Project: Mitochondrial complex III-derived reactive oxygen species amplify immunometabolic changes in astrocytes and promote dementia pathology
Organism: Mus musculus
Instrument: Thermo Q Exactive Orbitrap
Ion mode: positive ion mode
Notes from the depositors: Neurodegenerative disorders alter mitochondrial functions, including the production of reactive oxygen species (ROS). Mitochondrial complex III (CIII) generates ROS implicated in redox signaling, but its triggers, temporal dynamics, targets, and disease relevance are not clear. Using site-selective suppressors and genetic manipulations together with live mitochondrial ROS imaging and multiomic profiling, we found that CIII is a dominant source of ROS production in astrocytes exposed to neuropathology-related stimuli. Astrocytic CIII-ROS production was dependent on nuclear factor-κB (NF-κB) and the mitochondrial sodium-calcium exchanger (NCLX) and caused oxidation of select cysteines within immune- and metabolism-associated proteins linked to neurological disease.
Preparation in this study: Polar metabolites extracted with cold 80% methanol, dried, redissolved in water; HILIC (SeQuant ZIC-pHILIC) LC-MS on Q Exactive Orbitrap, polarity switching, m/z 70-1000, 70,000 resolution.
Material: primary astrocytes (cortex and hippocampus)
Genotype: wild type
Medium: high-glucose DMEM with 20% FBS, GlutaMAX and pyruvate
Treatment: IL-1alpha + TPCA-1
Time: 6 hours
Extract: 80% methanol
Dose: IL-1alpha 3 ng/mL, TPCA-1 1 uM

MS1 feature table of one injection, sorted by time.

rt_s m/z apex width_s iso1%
611 72.081 2.5e5 27 -
611 322.106 2.3e5 12 -
611 383.115 2.2e5 13 -
611 219.026 2.0e5 14 -
611 262.076 1.6e5 19 -
611 502.160 1.5e5 19 -
611 369.061 9.1e4 13 -
611 759.212 7.8e4 9 -
611 111.079 7.8e4 8 -
611 274.012 7.5e4 14 -
611 142.948 7.4e4 18 -
611 291.021 7.3e4 7 -
611 263.073 7.2e4 8 -
611 162.112 6.9e4 15 -
611 383.103 5.8e4 9 -
612 406.131 3.9e5 16 -
612 389.098 3.0e5 9 -
612 467.135 1.8e5 9 -
612 259.092 1.4e5 9 -
612 93.044 1.0e5 15 -
612 184.108 9.7e4 9 -
612 333.114 9.2e4 13 -
612 150.058 8.3e4 15 -
612 112.076 8.2e4 5 -
612 123.040 7.9e4 6 -
612 326.595 7.7e4 6 -
612 94.052 7.5e4 21 -
612 133.105 7.3e4 18 -
612 349.031 7.1e4 7 -
612 228.082 6.7e4 18 -
612 324.095 6.5e4 16 -
614 312.059 4.1e5 11 22
614 147.112 3.5e5 19 -
614 130.050 3.3e5 5 -
614 138.066 3.0e5 19 -
614 230.121 2.9e5 21 -
614 302.134 2.9e5 9 -
614 202.180 2.8e5 34 -
614 218.046 1.5e5 8 -
614 166.097 1.2e5 14 -
614 321.015 1.2e5 8 -
614 238.067 1.2e5 11 -
614 309.047 1.1e5 6 -
614 389.047 1.1e5 14 -
614 115.086 9.9e4 8 -
614 270.999 9.3e4 7 -
614 360.073 8.9e4 6 -
614 392.082 8.1e4 5 -
614 324.116 8.0e4 7 -
614 703.573 6.8e4 15 -
614 498.118 6.6e4 5 -
614 491.062 6.6e4 5 -
614 224.087 6.4e4 21 -
614 99.074 5.8e4 15 -
614 431.117 5.8e4 5 -
614 125.082 5.3e4 14 -
615 287.065 3.0e5 9 -
615 250.050 3.0e5 14 -
615 478.138 1.5e5 6 -
615 338.992 1.4e5 6 -
615 236.072 1.2e5 13 -
615 216.066 1.1e5 9 -
615 151.053 1.1e5 14 -
615 111.026 1.1e5 6 -
615 163.071 9.7e4 12 -
615 523.143 9.2e4 9 -
615 579.150 8.0e4 9 -
615 160.108 7.1e4 9 -
615 273.036 7.0e4 6 -
615 207.028 6.8e4 8 -
615 127.050 6.6e4 7 -
615 323.010 6.5e4 11 -
615 113.071 6.1e4 21 -
615 782.565 5.4e4 5 -
615 281.029 5.1e4 12 -
615 206.102 4.2e4 10 -
616 350.035 4.1e5 7 22
616 282.042 3.1e5 8 19
616 262.997 2.4e5 7 -
616 367.120 2.2e5 8 -
616 351.068 1.8e5 12 -
616 320.057 1.5e5 7 -
616 164.067 1.2e5 21 -
616 241.129 1.1e5 13 -
616 173.023 1.0e5 7 -
616 137.045 1.0e5 27 -
616 153.991 9.0e4 9 -
616 481.024 7.7e4 5 -
616 298.076 7.0e4 6 -
616 230.139 6.7e4 10 -
616 407.134 6.7e4 11 -
616 578.153 5.6e4 8 -
616 293.083 5.3e4 8 -
616 319.061 5.3e4 5 -
616 152.070 5.3e4 8 -
616 140.082 5.3e4 12 -
616 181.162 5.2e4 7 -
616 248.112 5.1e4 7 -
616 244.066 4.9e4 7 -
616 167.081 4.7e4 6 -
